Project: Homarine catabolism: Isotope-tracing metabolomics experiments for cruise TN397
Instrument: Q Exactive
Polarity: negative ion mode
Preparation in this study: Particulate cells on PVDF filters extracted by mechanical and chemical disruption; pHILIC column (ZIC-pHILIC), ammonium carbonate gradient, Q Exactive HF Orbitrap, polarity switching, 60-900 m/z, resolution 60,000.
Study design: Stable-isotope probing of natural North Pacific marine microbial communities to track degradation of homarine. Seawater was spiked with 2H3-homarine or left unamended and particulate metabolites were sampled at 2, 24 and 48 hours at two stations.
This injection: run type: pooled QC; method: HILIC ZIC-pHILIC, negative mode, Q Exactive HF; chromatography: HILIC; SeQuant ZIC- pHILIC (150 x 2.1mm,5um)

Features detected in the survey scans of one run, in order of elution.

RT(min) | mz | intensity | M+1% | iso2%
8.25 | 177.8689 | 8.3e4 | - | -
8.26 | 160.0509 | 1.6e5 | - | -
8.26 | 78.9050 | 9.0e4 | - | -
8.26 | 142.0402 | 6.4e4 | - | -
8.28 | 180.8265 | 1.9e5 | - | -
8.28 | 253.8837 | 1.1e5 | - | -
8.28 | 305.6795 | 8.4e4 | - | -
8.28 | 284.2679 | 5.3e4 | - | -
8.29 | 91.0210 | 2.2e5 | - | -
8.29 | 303.8868 | 1.5e5 | - | -
8.29 | 80.9021 | 1.2e5 | - | -
8.29 | 154.0866 | 6.4e4 | - | -
8.31 | 301.8888 | 1.5e5 | - | -
8.31 | 158.8444 | 1.3e5 | - | -
8.31 | 173.0925 | 7.9e4 | - | -
8.31 | 91.0389 | 7.1e4 | - | -
8.31 | 214.0803 | 7.0e4 | - | -
8.32 | 178.8436 | 2.1e5 | - | -
8.32 | 112.9982 | 1.7e5 | - | -
8.32 | 61.0275 | 1.1e5 | - | -
8.32 | 77.9685 | 9.3e4 | - | -
8.32 | 80.9295 | 8.3e4 | - | -
8.34 | 96.9106 | 1.0e5 | - | -
8.34 | 162.8404 | 9.0e4 | - | -
8.36 | 78.9311 | 8.3e4 | - | -
8.36 | 139.0504 | 7.8e4 | - | -
8.37 | 156.9970 | 1.2e5 | - | -
8.37 | 117.0911 | 5.4e4 | - | -
8.39 | 152.9950 | 2.3e5 | - | -
8.39 | 63.9995 | 1.1e5 | - | -
8.39 | 78.9305 | 9.5e4 | - | -
8.39 | 78.9543 | 7.5e4 | - | -
8.40 | 61.0360 | 1.5e5 | - | -
8.40 | 80.9537 | 9.6e4 | - | -
8.40 | 80.9024 | 9.2e4 | - | -
8.40 | 115.0503 | 6.8e4 | - | -
8.40 | 200.0938 | 6.1e4 | - | -
8.40 | 80.0106 | 4.4e4 | - | -
8.42 | 182.8244 | 3.5e5 | - | -
8.43 | 256.8791 | 7.6e4 | - | -
8.43 | 356.8760 | 6.1e4 | - | -
8.45 | 123.0666 | 9.1e4 | - | -
8.45 | 87.0189 | 8.0e4 | - | -
8.45 | 95.0603 | 7.1e4 | - | -
8.45 | 61.0430 | 7.0e4 | - | -
8.46 | 74.9927 | 1.1e5 | - | -
8.46 | 115.0390 | 8.1e4 | - | -
8.48 | 61.0175 | 5.4e5 | - | -
8.48 | 93.0196 | 4.8e4 | - | -
8.49 | 174.9062 | 1.1e5 | - | -
8.51 | 176.9042 | 1.1e5 | - | -
8.51 | 136.0395 | 1.0e5 | - | -
8.53 | 61.0017 | 4.1e5 | - | -
8.53 | 305.6795 | 8.8e4 | - | -
8.53 | 112.0142 | 5.1e4 | - | -
8.54 | 76.9869 | 3.6e5 | - | -
8.54 | 358.8736 | 7.2e4 | - | -
8.54 | 157.0115 | 5.2e4 | - | -
8.56 | 129.0912 | 8.2e4 | - | -
8.56 | 82.9599 | 5.4e4 | - | -
8.56 | 136.9905 | 4.7e4 | - | -
8.57 | 138.0188 | 7.9e4 | - | -
8.59 | 101.0345 | 7.4e4 | - | -
8.60 | 107.0434 | 5.5e5 | - | -
8.60 | 76.0029 | 1.2e5 | - | -
8.60 | 120.0193 | 1.1e5 | - | -
8.60 | 164.0458 | 8.2e4 | - | -
8.60 | 117.0448 | 7.3e4 | - | -
8.60 | 115.0292 | 6.0e4 | - | -
8.60 | 121.0591 | 5.2e4 | - | -
8.62 | 150.0301 | 8.0e4 | - | -
8.62 | 79.0290 | 7.0e4 | - | -
8.62 | 146.0545 | 6.1e4 | - | -
8.62 | 91.0389 | 5.4e4 | - | -
8.62 | 122.0714 | 5.2e4 | - | -
8.62 | 79.9562 | 5.1e4 | - | -
8.63 | 117.0911 | 4.7e4 | - | -
8.65 | 119.0605 | 1.1e5 | - | -
8.65 | 110.0237 | 6.0e4 | - | -
8.66 | 61.0364 | 9.5e4 | - | -
8.66 | 95.9750 | 8.8e4 | - | -
8.66 | 61.0367 | 7.0e4 | - | -
8.70 | 90.0087 | 4.9e5 | - | -
8.70 | 171.0671 | 4.6e5 | 10 | -
8.70 | 175.0620 | 3.5e5 | - | -
8.70 | 135.0668 | 2.8e5 | - | -
8.70 | 160.0622 | 2.6e5 | - | -
8.70 | 108.0557 | 2.5e5 | - | -
8.70 | 119.0242 | 2.1e5 | - | -
8.70 | 90.9702 | 2.0e5 | - | -
8.70 | 179.0570 | 1.8e5 | - | -
8.70 | 200.0939 | 1.8e5 | - | -
8.70 | 94.0400 | 1.6e5 | - | -
8.70 | 152.0458 | 1.4e5 | - | -
8.70 | 225.0893 | 1.4e5 | - | -
8.70 | 178.0618 | 1.2e5 | - | -
8.70 | 174.0667 | 1.1e5 | - | -
8.70 | 166.0617 | 1.1e5 | - | -
8.70 | 138.0301 | 1.1e5 | - | -
8.70 | 216.0891 | 1.0e5 | - | -
8.70 | 151.0618 | 1.0e5 | - | -
8.70 | 210.0785 | 1.0e5 | - | -
8.70 | 147.0303 | 1.0e5 | - | -
8.70 | 139.0505 | 1.0e5 | - | -
8.70 | 193.0728 | 9.7e4 | - | -
8.70 | 112.0394 | 9.6e4 | - | -
8.70 | 156.0560 | 8.9e4 | - | -
8.70 | 117.0197 | 8.5e4 | - | -
8.70 | 203.0936 | 8.3e4 | - | -
8.70 | 188.0937 | 7.8e4 | - | -
8.70 | 158.0717 | 7.6e4 | - | -
8.70 | 178.0725 | 6.9e4 | - | -
8.70 | 129.0297 | 6.8e4 | - | -
8.70 | 125.0712 | 6.7e4 | - | -
8.70 | 154.0615 | 6.5e4 | - | -
8.70 | 100.0030 | 6.5e4 | - | -
8.70 | 99.0553 | 6.2e4 | - | -
8.70 | 205.0729 | 6.1e4 | - | -
8.70 | 119.0354 | 5.9e4 | - | -
8.70 | 135.0192 | 5.5e4 | - | -
8.70 | 201.0890 | 5.3e4 | - | -
8.70 | 162.0302 | 5.2e4 | - | -
8.70 | 146.0459 | 4.9e4 | - | -
8.70 | 239.1062 | 4.7e4 | - | -
8.70 | 110.0713 | 4.6e4 | - | -
8.70 | 108.0323 | 4.3e4 | - | -
8.71 | 130.0402 | 5.5e5 | - | -
8.71 | 136.0508 | 5.5e5 | 8 | -
8.71 | 157.0514 | 4.8e5 | - | -
8.71 | 66.0086 | 4.5e5 | - | -
8.71 | 163.0619 | 4.2e5 | - | -
8.71 | 123.0554 | 4.2e5 | - | -
8.71 | 96.9764 | 4.1e5 | - | -
8.71 | 159.0670 | 3.9e5 | - | -
8.71 | 150.0665 | 3.8e5 | - | -
8.71 | 124.0507 | 3.6e5 | - | -
8.71 | 147.0669 | 3.4e5 | - | -
8.71 | 97.0397 | 2.9e5 | - | -
8.71 | 93.0083 | 2.8e5 | - | -
8.71 | 172.9574 | 2.7e5 | - | -
8.71 | 138.0665 | 2.6e5 | - | -
8.71 | 146.0716 | 2.1e5 | - | -
8.71 | 177.0777 | 2.0e5 | - | -
8.71 | 198.0783 | 1.9e5 | - | -
8.71 | 161.0461 | 1.8e5 | - | -
8.71 | 111.0190 | 1.8e5 | - | -
8.71 | 149.0461 | 1.8e5 | - | -
8.71 | 189.0777 | 1.7e5 | - | -
8.71 | 134.0715 | 1.7e5 | - | -
8.71 | 160.0510 | 1.6e5 | - | -
8.71 | 187.0622 | 1.5e5 | - | -
8.71 | 135.0555 | 1.5e5 | - | -
8.71 | 173.0462 | 1.5e5 | - | -
8.71 | 161.0826 | 1.2e5 | - | -
8.71 | 158.0465 | 1.1e5 | - | -
8.71 | 72.0080 | 1.1e5 | - | -
8.71 | 98.0349 | 1.0e5 | - | -
8.71 | 174.0780 | 1.0e5 | - | -
8.71 | 61.0269 | 1.0e5 | - | -
8.71 | 104.0244 | 1.0e5 | - | -
8.71 | 135.0303 | 1.0e5 | - | -
8.71 | 162.0779 | 9.7e4 | - | -
8.71 | 92.0325 | 9.3e4 | - | -
8.71 | 199.0735 | 8.8e4 | - | -
8.71 | 94.0036 | 8.7e4 | - | -
8.71 | 140.0457 | 8.4e4 | - | -
8.71 | 185.0827 | 8.4e4 | - | -
8.71 | 201.0777 | 8.2e4 | - | -
8.71 | 213.0889 | 6.6e4 | - | -
8.71 | 151.0506 | 6.4e4 | - | -
8.71 | 112.0506 | 6.0e4 | - | -
8.71 | 84.0444 | 5.5e4 | - | -
8.71 | 176.0572 | 4.3e4 | - | -
8.73 | 116.0707 | 2.1e5 | - | -
8.73 | 61.0023 | 1.5e5 | - | -
8.73 | 116.9276 | 1.1e5 | - | -
8.73 | 127.0504 | 8.9e4 | - | -
8.73 | 135.9701 | 6.9e4 | - | -
8.73 | 101.0346 | 6.1e4 | - | -
8.73 | 222.7647 | 5.6e4 | - | -
8.73 | 185.9490 | 5.2e4 | - | -
8.73 | 85.0396 | 5.0e4 | - | -
8.73 | 235.1215 | 4.3e4 | - | -
8.74 | 129.0548 | 6.2e4 | - | -
8.76 | 118.0401 | 5.1e5 | - | -
8.76 | 107.0241 | 3.8e5 | - | -
8.76 | 144.0560 | 2.2e5 | - | -
8.76 | 89.0134 | 1.7e5 | - | -
8.76 | 114.0187 | 1.6e5 | - | -
8.76 | 184.0624 | 1.6e5 | - | -
8.76 | 190.0731 | 1.1e5 | - | -
8.76 | 165.0776 | 1.0e5 | - | -
8.76 | 73.0158 | 1.0e5 | - | -
8.76 | 183.0672 | 9.7e4 | - | -
8.76 | 164.0823 | 9.0e4 | - | -
8.76 | 84.0273 | 8.9e4 | - | -
8.76 | 204.0888 | 8.6e4 | - | -
8.76 | 165.0187 | 7.6e4 | - | -
8.76 | 169.0514 | 7.4e4 | - | -
8.76 | 191.0934 | 7.1e4 | - | -
